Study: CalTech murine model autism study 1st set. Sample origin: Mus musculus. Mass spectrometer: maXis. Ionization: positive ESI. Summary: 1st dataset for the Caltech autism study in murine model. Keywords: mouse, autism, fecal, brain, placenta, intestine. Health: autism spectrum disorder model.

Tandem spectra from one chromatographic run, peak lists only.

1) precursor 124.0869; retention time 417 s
- picco 124.0880: 100.0
- picco 115.9654: 71.4

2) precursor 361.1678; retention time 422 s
- picco 361.1649: 100.0
- picco 229.0403: 38.7
- picco 359.1480: 38.3
- picco 227.0256: 25.3
- picco 211.0323: 21.0
- picco 217.0314: 20.3
- picco 179.0123: 18.0
- picco 140.9843: 16.0
- picco 181.0190: 15.3
- picco 195.0312: 15.3
- picco 189.0031: 15.0
- picco 203.0244: 14.0
- picco 225.0418: 13.7
- picco 211.0077: 13.0
- picco 263.0535: 13.0
- picco 154.0140: 12.7
- picco 150.8838: 12.0
- picco 220.0322: 11.7
- picco 153.9955: 10.7
- picco 177.0206: 10.3
- picco 195.0513: 10.0
- picco 217.0607: 10.0

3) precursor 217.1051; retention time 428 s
- picco 217.1062: 100.0
- picco 153.0187: 10.0
- picco 133.9301: 8.2
- picco 151.9403: 6.5
- picco 207.1321: 6.5
- picco 118.0879: 6.3
- picco 160.0295: 6.1
- picco 131.0026: 5.8
- picco 157.9703: 5.8
- picco 170.9819: 5.6
- picco 194.9867: 5.4
- picco 141.1227: 5.1
- picco 159.0045: 4.4
- picco 191.0932: 3.0

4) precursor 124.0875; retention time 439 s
- picco 124.0883: 100.0
- picco 81.0529: 9.0
- picco 116.9746: 7.4
- picco 84.0740: 6.6
- picco 120.9810: 5.8
- picco 117.9740: 5.0

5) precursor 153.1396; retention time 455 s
- picco 153.1384: 100.0
- picco 135.9301: 13.6
- picco 106.0718: 8.9
- picco 110.0737: 7.6
- picco 146.9950: 5.4

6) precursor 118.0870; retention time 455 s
- picco 118.0863: 100.0
- picco 85.9442: 4.9

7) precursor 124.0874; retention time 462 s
- picco 124.0863: 100.0
- picco 102.9675: 15.2

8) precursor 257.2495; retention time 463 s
- picco 257.2498: 100.0
- picco 85.1013: 10.9
- picco 89.0598: 8.2
- picco 219.1973: 6.8
- picco 177.1557: 6.6
- picco 101.0563: 6.4
- picco 125.1343: 6.2
- picco 215.9284: 6.2
- picco 95.0143: 5.8
- picco 212.0779: 5.8
- picco 153.1258: 5.5
- picco 187.1199: 5.3
- picco 180.1758: 4.9
- picco 133.0878: 4.5
- picco 111.1169: 4.1
- picco 135.1191: 3.9
- picco 233.9359: 3.9
- picco 215.1984: 3.5
- picco 234.8958: 3.3
- picco 235.9287: 3.3
- picco 252.9124: 3.1

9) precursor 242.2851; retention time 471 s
- picco 242.2871: 100.0
- picco 159.9476: 22.5
- picco 172.9746: 15.9
- picco 231.9344: 10.3
- picco 197.0719: 9.2
- picco 200.9407: 8.9
- picco 110.0724: 7.8
- picco 147.0808: 7.8
- picco 109.0677: 6.6
- picco 174.9039: 5.9

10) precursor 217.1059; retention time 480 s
- picco 217.1067: 100.0
- picco 171.1175: 11.9
- picco 128.9719: 7.4
- picco 174.1044: 6.7
- picco 174.9554: 5.3

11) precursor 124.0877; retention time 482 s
- picco 123.0556: 100.0
- picco 124.0878: 81.2
- picco 124.0537: 9.5
- picco 123.0814: 8.7
- picco 122.9622: 7.6

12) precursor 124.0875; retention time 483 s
- picco 124.0879: 100.0
- picco 121.0154: 20.7
